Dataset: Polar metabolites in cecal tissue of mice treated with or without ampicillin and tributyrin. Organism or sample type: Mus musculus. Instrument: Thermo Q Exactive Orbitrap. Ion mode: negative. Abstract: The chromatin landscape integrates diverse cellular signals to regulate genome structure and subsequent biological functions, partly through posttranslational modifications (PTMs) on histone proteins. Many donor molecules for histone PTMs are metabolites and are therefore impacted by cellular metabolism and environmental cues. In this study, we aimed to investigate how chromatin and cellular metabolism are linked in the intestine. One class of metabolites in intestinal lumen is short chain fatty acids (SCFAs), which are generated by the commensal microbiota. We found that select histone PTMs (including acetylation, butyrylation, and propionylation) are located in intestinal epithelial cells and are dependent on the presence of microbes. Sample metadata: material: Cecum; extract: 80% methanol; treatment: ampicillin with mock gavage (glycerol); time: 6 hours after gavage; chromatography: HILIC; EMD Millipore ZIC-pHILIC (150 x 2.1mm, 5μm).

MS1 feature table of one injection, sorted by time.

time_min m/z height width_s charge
13.44 213.976 1.5e5 15 2
13.44 103.999 1.4e5 38 -
13.44 254.015 1.1e5 15 -
13.44 88.004 1.1e5 42 -
13.44 143.035 1.1e5 27 -
13.44 130.023 8.5e4 75 -
13.44 259.091 6.8e4 12 -
13.44 84.991 6.4e4 27 -
13.44 294.993 5.7e4 29 -
13.44 116.929 4.5e4 25 -
13.44 127.999 4.4e4 33 -
13.44 236.005 3.9e4 19 -
13.44 175.025 3.3e4 27 -
13.44 486.194 6.2e4 13 1
13.44 460.167 3.4e4 12 1
13.47 72.009 2.4e5 17 -
13.47 59.014 2.0e5 19 -
13.47 186.038 1.6e5 13 -
13.47 57.034 1.5e5 94 -
13.47 133.014 7.8e4 21 -
13.47 172.958 5.4e4 19 -
13.47 184.061 5.3e4 63 -
13.47 152.996 3.7e4 15 -
13.47 484.142 7.8e4 13 -
13.47 563.141 7.2e4 19 1
13.47 591.252 5.3e4 15 1
13.50 123.902 1.3e5 23 -
13.50 94.030 6.4e4 27 -
13.50 125.900 3.6e4 8 -
13.50 384.086 3.2e4 15 -
13.50 267.072 3.2e4 57 -
13.51 479.193 3.5e4 12 1
13.53 221.066 9.7e4 23 -
13.53 181.029 6.5e4 19 -
13.54 533.173 8.4e4 17 1
13.54 519.157 7.2e4 12 1
13.56 383.083 1.5e5 15 -
13.56 355.124 8.0e4 15 -
13.56 121.052 6.3e4 8 -
13.56 178.072 5.7e4 17 -
13.56 82.030 3.8e4 10 -
13.57 510.194 1.2e5 14 1
13.60 72.997 1.3e5 29 -
13.60 327.057 7.7e4 12 -
13.60 272.944 7.4e4 21 -
13.60 383.119 5.4e4 12 -
13.60 139.023 4.7e4 27 -
13.60 144.078 4.4e4 15 -
13.60 203.092 4.1e4 12 -
13.60 222.049 3.8e4 12 -
13.60 491.162 2.5e5 12 1
13.60 535.188 1.1e5 14 1
13.60 555.174 5.6e4 12 1
13.60 464.144 3.8e4 14 1
13.63 211.001 9.2e4 14 -
13.63 270.946 8.1e4 23 -
13.63 140.919 6.5e4 17 -
13.63 142.917 6.0e4 19 -
13.63 327.094 5.1e4 12 -
13.63 601.176 7.4e4 14 1
13.66 279.053 1.8e5 12 1
13.66 335.079 6.5e4 12 -
13.66 278.056 3.5e4 12 -
13.67 499.148 1.1e5 14 1
13.67 543.174 7.7e4 31 1
13.69 391.101 2.3e5 31 -
13.69 323.079 1.4e5 14 -
13.69 393.098 7.7e4 29 -
13.69 100.004 6.9e4 377 -
13.69 239.003 4.7e4 19 -
13.72 163.073 2.5e5 27 -
13.72 172.061 1.4e5 15 -
13.72 102.957 9.5e4 19 -
13.72 359.084 6.5e4 15 -
13.72 192.988 3.3e4 14 -
13.73 587.160 4.6e4 14 1
13.73 523.153 3.4e4 19 1
13.76 59.014 2.5e5 8 -
13.76 108.013 2.2e5 17 -
13.76 214.783 1.3e5 12 -
13.76 136.892 1.2e5 31 -
13.76 173.082 1.0e5 15 -
13.76 303.058 9.8e4 13 -
13.76 212.786 7.5e4 12 -
13.76 218.778 5.9e4 12 -
13.76 364.049 5.2e4 15 -
13.76 212.021 4.8e4 15 -
13.76 104.954 4.3e4 19 -
13.76 148.950 4.3e4 15 -
13.76 477.146 3.5e4 21 1
13.79 92.928 3.0e5 12 -
13.79 216.780 1.3e5 12 -
13.79 107.036 1.1e5 10 -
13.79 168.018 1.0e5 13 -
13.79 110.899 6.2e4 10 -
13.79 224.980 5.0e4 13 -
13.79 96.922 4.6e4 12 -
13.79 98.036 3.7e4 19 -
13.79 202.997 3.4e4 17 -
13.82 176.826 2.6e5 13 -
